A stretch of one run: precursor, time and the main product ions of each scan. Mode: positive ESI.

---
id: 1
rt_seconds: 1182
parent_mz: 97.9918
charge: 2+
peak_list:
- [56.966, 100]
- [77.735, 4]
- [77.740, 2]
- [77.749, 4]
- [77.769, 7]
- [77.774, 3]
- [77.780, 5]
- [77.785, 2]

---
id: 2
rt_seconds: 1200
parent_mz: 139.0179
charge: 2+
peak_list:
- [77.736, 33]
- [77.748, 66]
- [77.768, 86]
- [77.782, 47]
- [121.454, 49]
- [121.475, 100]
- [121.497, 77]
- [121.514, 63]
- [121.525, 50]
- [121.541, 33]

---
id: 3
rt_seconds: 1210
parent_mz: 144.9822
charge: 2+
peak_list:
- [77.734, 59]
- [77.745, 75]
- [77.766, 91]
- [77.776, 59]
- [121.449, 55]
- [121.473, 98]
- [121.496, 54]
- [121.515, 100]
- [121.531, 40]
- [121.966, 94]

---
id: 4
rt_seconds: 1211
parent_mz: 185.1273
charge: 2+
peak_list:
- [64.051, 45]
- [75.076, 92]
- [77.768, 32]
- [121.449, 19]
- [121.470, 28]
- [121.492, 27]
- [121.517, 34]
- [122.085, 43]
- [138.105, 24]
- [185.128, 100]

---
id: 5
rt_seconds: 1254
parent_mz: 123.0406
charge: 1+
peak_list:
- [53.990, 23]
- [100.025, 100]
- [118.035, 53]

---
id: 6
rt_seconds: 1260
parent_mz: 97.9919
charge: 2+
peak_list:
- [56.966, 100]
- [77.736, 2]
- [77.745, 5]
- [77.762, 4]
- [77.767, 4]
- [77.774, 4]
- [77.778, 3]

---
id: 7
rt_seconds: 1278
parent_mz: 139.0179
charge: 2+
peak_list:
- [77.735, 54]
- [77.742, 37]
- [77.747, 74]
- [77.768, 100]
- [77.777, 64]
- [121.467, 62]
- [121.478, 65]
- [121.490, 58]
- [121.519, 96]
- [121.537, 61]

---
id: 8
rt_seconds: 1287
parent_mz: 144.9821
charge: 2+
peak_list:
- [62.930, 55]
- [77.734, 55]
- [77.744, 91]
- [77.766, 100]
- [77.779, 72]
- [121.447, 54]
- [121.466, 69]
- [121.511, 58]
- [121.535, 55]
- [121.966, 98]

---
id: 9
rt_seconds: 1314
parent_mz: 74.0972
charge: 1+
peak_list:
- [54.006, 3]
- [57.045, 9]
- [61.630, 4]
- [64.852, 4]
- [65.781, 3]
- [74.097, 100]

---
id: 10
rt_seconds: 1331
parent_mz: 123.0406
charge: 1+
peak_list:
- [53.985, 28]
- [100.025, 100]
- [118.035, 44]

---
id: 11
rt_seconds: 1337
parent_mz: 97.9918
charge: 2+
peak_list:
- [56.966, 100]
- [77.733, 3]
- [77.746, 6]
- [77.768, 7]
- [77.780, 5]

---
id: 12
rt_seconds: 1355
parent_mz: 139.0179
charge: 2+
peak_list:
- [77.735, 67]
- [77.744, 54]
- [77.750, 34]
- [77.767, 50]
- [77.774, 33]
- [77.779, 44]
- [121.447, 36]
- [121.475, 100]
- [121.495, 68]
- [121.520, 99]

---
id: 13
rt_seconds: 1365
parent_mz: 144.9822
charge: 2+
peak_list:
- [77.735, 46]
- [77.748, 97]
- [77.772, 84]
- [77.782, 51]
- [121.452, 55]
- [121.478, 100]
- [121.494, 47]
- [121.513, 61]
- [121.525, 67]
- [121.966, 96]

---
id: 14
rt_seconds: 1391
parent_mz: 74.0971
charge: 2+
peak_list:
- [57.045, 6]
- [74.097, 100]
- [77.733, 8]
- [77.743, 4]
- [77.748, 14]
- [77.757, 6]
- [77.764, 4]
- [77.769, 19]
- [77.776, 5]
- [77.781, 10]

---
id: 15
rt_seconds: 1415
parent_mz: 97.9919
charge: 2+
peak_list:
- [56.966, 100]
- [77.723, 2]
- [77.733, 3]
- [77.738, 3]
- [77.748, 7]
- [77.765, 3]
- [77.771, 7]
- [77.778, 2]
- [77.783, 3]

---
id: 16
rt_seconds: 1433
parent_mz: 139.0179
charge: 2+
peak_list:
- [77.734, 49]
- [77.747, 78]
- [77.763, 28]
- [77.768, 89]
- [77.779, 49]
- [121.449, 30]
- [121.473, 100]
- [121.497, 75]
- [121.517, 88]
- [121.535, 43]

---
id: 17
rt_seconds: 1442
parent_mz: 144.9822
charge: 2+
peak_list:
- [77.743, 75]
- [77.766, 64]
- [77.772, 49]
- [77.781, 48]
- [121.450, 44]
- [121.472, 95]
- [121.499, 65]
- [121.517, 100]
- [121.536, 44]
- [121.966, 85]

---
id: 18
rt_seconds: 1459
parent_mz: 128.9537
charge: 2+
peak_list:
- [62.982, 38]
- [77.743, 50]
- [77.748, 46]
- [77.768, 82]
- [121.452, 35]
- [121.475, 79]
- [121.498, 57]
- [121.515, 100]
- [121.525, 39]
- [128.954, 94]

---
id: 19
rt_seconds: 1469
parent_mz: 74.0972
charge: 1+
peak_list:
- [53.990, 2]
- [54.005, 3]
- [61.331, 2]
- [64.944, 3]
- [68.997, 2]
- [69.772, 2]
- [72.493, 3]
- [74.097, 100]

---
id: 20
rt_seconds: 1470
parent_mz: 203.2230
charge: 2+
peak_list:
- [58.066, 5]
- [77.768, 9]
- [84.081, 36]
- [112.112, 64]
- [121.454, 5]
- [121.476, 9]
- [121.498, 5]
- [121.516, 9]
- [129.139, 100]
- [203.223, 22]

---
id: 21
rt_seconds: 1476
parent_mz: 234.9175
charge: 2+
peak_list:
- [62.982, 4]
- [77.735, 4]
- [77.744, 6]
- [77.759, 4]
- [77.765, 5]
- [121.449, 4]
- [121.478, 6]
- [121.496, 8]
- [121.521, 8]
- [128.954, 100]

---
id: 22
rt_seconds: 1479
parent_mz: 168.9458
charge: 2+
peak_list:
- [77.741, 26]
- [77.763, 21]
- [77.772, 14]
- [77.778, 21]
- [121.449, 17]
- [121.473, 24]
- [121.503, 19]
- [121.515, 35]
- [121.533, 16]
- [128.954, 100]

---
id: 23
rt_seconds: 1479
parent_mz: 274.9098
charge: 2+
peak_list:
- [77.742, 7]
- [77.767, 6]
- [77.778, 5]
- [121.465, 5]
- [121.492, 7]
- [121.514, 8]
- [128.954, 100]
- [211.783, 5]
- [234.917, 9]
- [274.910, 7]

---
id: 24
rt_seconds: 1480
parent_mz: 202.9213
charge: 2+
peak_list:
- [58.066, 8]
- [77.744, 12]
- [77.764, 10]
- [77.778, 10]
- [84.081, 38]
- [112.112, 66]
- [121.465, 11]
- [121.514, 16]
- [128.954, 100]
- [129.139, 97]

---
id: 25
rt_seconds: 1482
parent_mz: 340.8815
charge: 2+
peak_list:
- [62.982, 5]
- [77.743, 7]
- [77.766, 7]
- [121.474, 5]
- [121.494, 5]
- [128.954, 100]
- [210.768, 6]
- [234.918, 16]
- [340.882, 43]
- [358.892, 7]

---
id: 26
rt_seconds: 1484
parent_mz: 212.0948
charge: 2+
peak_list:
- [58.066, 4]
- [77.734, 5]
- [77.747, 6]
- [77.770, 5]
- [77.780, 5]
- [121.472, 9]
- [121.498, 5]
- [121.516, 8]
- [123.011, 4]
- [212.095, 100]

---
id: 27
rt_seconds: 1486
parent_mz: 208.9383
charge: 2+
peak_list:
- [77.733, 6]
- [77.744, 10]
- [77.756, 5]
- [77.770, 6]
- [77.779, 6]
- [121.469, 9]
- [121.492, 9]
- [121.520, 10]
- [121.537, 4]
- [128.954, 100]

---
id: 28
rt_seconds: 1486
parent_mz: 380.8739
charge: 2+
peak_list:
- [77.745, 10]
- [77.769, 9]
- [121.469, 9]
- [121.496, 9]
- [121.518, 13]
- [128.954, 100]
- [234.918, 11]
- [340.882, 36]
- [380.874, 68]
- [398.884, 10]

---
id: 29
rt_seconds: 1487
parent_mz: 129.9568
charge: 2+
peak_list:
- [77.734, 69]
- [77.746, 95]
- [77.768, 100]
- [77.777, 37]
- [121.469, 99]
- [121.494, 99]
- [121.512, 66]
- [121.523, 58]
- [121.540, 36]
- [129.957, 85]

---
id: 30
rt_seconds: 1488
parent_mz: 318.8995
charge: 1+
peak_list:
- [77.746, 65]
- [77.767, 45]
- [77.779, 44]
- [121.475, 80]
- [121.492, 42]
- [121.504, 38]
- [121.516, 72]
- [121.539, 35]
- [128.954, 59]
- [209.717, 100]

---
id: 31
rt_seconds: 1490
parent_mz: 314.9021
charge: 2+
peak_list:
- [77.745, 20]
- [77.769, 20]
- [77.780, 12]
- [121.468, 15]
- [121.495, 20]
- [121.516, 27]
- [128.954, 100]
- [234.918, 17]
- [274.910, 44]
- [314.903, 32]

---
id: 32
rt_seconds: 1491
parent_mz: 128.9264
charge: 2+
peak_list:
- [62.983, 100]
- [77.744, 23]
- [77.749, 12]
- [77.757, 13]
- [77.768, 31]
- [121.455, 13]
- [121.470, 31]
- [121.496, 35]
- [121.517, 34]
- [121.538, 12]

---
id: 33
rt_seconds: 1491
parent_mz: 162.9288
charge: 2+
peak_list:
- [77.735, 56]
- [77.748, 66]
- [77.767, 35]
- [77.772, 57]
- [77.782, 50]
- [121.475, 100]
- [121.500, 62]
- [121.519, 95]
- [121.541, 59]
- [136.950, 49]

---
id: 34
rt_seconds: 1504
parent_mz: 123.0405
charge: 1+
peak_list:
- [54.009, 74]
- [66.085, 62]
- [100.025, 100]
- [111.067, 71]

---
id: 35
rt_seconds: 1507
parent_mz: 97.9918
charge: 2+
peak_list:
- [54.003, 3]
- [56.966, 100]
- [77.722, 3]
- [77.737, 8]
- [77.746, 15]
- [77.757, 7]
- [77.769, 16]
- [77.777, 4]
- [77.782, 5]
- [106.269, 3]

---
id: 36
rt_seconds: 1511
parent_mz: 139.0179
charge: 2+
peak_list:
- [77.732, 42]
- [77.745, 84]
- [77.768, 83]
- [77.779, 56]
- [121.447, 42]
- [121.473, 100]
- [121.488, 25]
- [121.498, 69]
- [121.518, 99]
- [121.538, 37]

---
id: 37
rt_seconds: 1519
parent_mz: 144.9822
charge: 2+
peak_list:
- [77.743, 57]
- [77.749, 62]
- [77.766, 60]
- [77.779, 67]
- [121.470, 99]
- [121.490, 52]
- [121.501, 57]
- [121.515, 100]
- [121.539, 58]
- [121.966, 83]

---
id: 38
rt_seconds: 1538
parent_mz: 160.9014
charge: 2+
peak_list:
- [77.738, 40]
- [77.744, 36]
- [77.749, 54]
- [77.770, 88]
- [77.778, 44]
- [121.454, 48]
- [121.477, 89]
- [121.500, 59]
- [121.518, 93]
- [160.901, 100]

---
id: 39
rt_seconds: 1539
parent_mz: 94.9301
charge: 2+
peak_list:
- [77.722, 22]
- [77.733, 44]
- [77.744, 68]
- [77.749, 18]
- [77.756, 23]
- [77.764, 17]
- [77.769, 46]
- [77.778, 43]
- [77.782, 16]
- [94.930, 100]

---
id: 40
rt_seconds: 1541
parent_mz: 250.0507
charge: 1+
peak_list:
- [77.750, 42]
- [77.759, 23]
- [77.773, 42]
- [77.780, 23]
- [121.473, 51]
- [121.483, 23]
- [121.518, 60]
- [121.543, 33]
- [160.967, 55]
- [250.051, 100]

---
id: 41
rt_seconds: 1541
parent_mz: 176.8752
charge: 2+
peak_list:
- [77.747, 23]
- [77.770, 18]
- [121.469, 18]
- [121.480, 13]
- [121.499, 13]
- [121.507, 12]
- [121.515, 17]
- [121.530, 12]
- [121.540, 11]
- [176.875, 100]

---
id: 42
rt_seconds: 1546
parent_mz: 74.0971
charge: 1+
peak_list:
- [71.596, 2]
- [72.370, 3]
- [74.097, 100]

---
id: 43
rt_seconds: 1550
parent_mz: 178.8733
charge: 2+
peak_list:
- [77.747, 49]
- [77.771, 35]
- [77.781, 28]
- [121.454, 23]
- [121.469, 31]
- [121.480, 24]
- [121.496, 42]
- [121.518, 51]
- [121.537, 22]
- [178.873, 100]

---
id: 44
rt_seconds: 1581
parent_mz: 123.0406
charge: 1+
peak_list:
- [63.972, 33]
- [100.025, 100]
- [118.035, 71]

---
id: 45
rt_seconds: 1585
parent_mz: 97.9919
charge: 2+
peak_list:
- [56.966, 100]
- [77.723, 2]
- [77.737, 4]
- [77.745, 6]
- [77.750, 3]
- [77.771, 6]
- [77.782, 5]

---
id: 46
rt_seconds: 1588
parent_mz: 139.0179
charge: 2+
peak_list:
- [77.735, 53]
- [77.747, 93]
- [77.767, 59]
- [77.776, 38]
- [77.782, 57]
- [121.457, 46]
- [121.468, 40]
- [121.479, 64]
- [121.518, 100]
- [121.536, 37]

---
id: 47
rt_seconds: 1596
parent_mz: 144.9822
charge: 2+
peak_list:
- [62.930, 47]
- [77.733, 38]
- [77.745, 79]
- [77.767, 63]
- [77.783, 43]
- [121.472, 100]
- [121.496, 86]
- [121.516, 75]
- [121.535, 31]
- [121.967, 68]

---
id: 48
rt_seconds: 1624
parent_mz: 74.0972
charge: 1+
peak_list:
- [57.045, 3]
- [66.753, 2]
- [74.097, 100]

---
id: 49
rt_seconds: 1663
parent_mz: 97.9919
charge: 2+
peak_list:
- [56.966, 100]
- [77.726, 2]
- [77.734, 2]
- [77.739, 4]
- [77.746, 2]
- [77.752, 5]
- [77.765, 3]
- [77.774, 5]
- [77.783, 3]

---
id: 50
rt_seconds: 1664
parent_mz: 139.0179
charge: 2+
peak_list:
- [77.744, 56]
- [77.766, 33]
- [77.771, 74]
- [77.780, 57]
- [121.449, 52]
- [121.474, 100]
- [121.496, 69]
- [121.514, 72]
- [121.525, 43]
- [121.543, 47]

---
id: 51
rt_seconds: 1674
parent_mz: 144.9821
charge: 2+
peak_list:
- [77.734, 51]
- [77.749, 58]
- [77.758, 46]
- [77.770, 95]
- [77.781, 57]
- [121.472, 100]
- [121.501, 68]
- [121.513, 49]
- [121.524, 60]
- [121.966, 77]

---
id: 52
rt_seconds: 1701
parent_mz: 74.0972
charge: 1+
peak_list:
- [57.046, 3]
- [63.890, 2]
- [74.097, 100]

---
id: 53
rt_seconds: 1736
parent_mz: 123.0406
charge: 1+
peak_list:
- [54.007, 43]
- [100.025, 100]
- [118.036, 58]

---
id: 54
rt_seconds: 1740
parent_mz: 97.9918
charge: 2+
peak_list:
- [56.966, 100]
- [77.729, 2]
- [77.739, 4]
- [77.749, 6]
- [77.759, 2]
- [77.767, 2]
- [77.771, 6]
- [77.779, 2]
- [77.784, 5]

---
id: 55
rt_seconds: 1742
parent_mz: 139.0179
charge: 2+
peak_list:
- [77.742, 32]
- [77.748, 73]
- [77.760, 32]
- [77.769, 37]
- [77.775, 61]
- [77.783, 55]
- [121.457, 49]
- [121.480, 100]
- [121.502, 75]
- [121.520, 71]

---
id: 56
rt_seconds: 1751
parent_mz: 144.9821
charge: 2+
peak_list:
- [62.930, 46]
- [77.740, 44]
- [77.751, 71]
- [77.770, 50]
- [77.783, 53]
- [121.454, 42]
- [121.475, 60]
- [121.496, 45]
- [121.523, 100]
- [121.966, 60]

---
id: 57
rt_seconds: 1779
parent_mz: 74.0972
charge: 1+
peak_list:
- [53.995, 2]
- [54.009, 2]
- [54.685, 1]
- [56.138, 2]
- [57.045, 2]
- [70.266, 1]
- [74.097, 100]

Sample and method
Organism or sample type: Homo sapiens
Acquired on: Thermo Q Exactive HF hybrid Orbitrap
Preparation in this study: Lipid extraction (Vorkas method), dried and resolubilized in isopropanol:acetonitrile:water; UPLC-MS/MS on CSH-C18 column, Q Exactive HF, polarity switching, data-dependent Top 10; LipidBlast search.
Material: cultured PDAC cells
Treatment: vehicle (PBS)
Run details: chromatography: HILIC; WatersTM CSH-C18 (2.1 x100 mm, 1.7 μm)
Dataset: Targeting Pancreatic Cancer Metabolic Dependencies through Glutamine Antagonism (Lipidomics-human)
Repository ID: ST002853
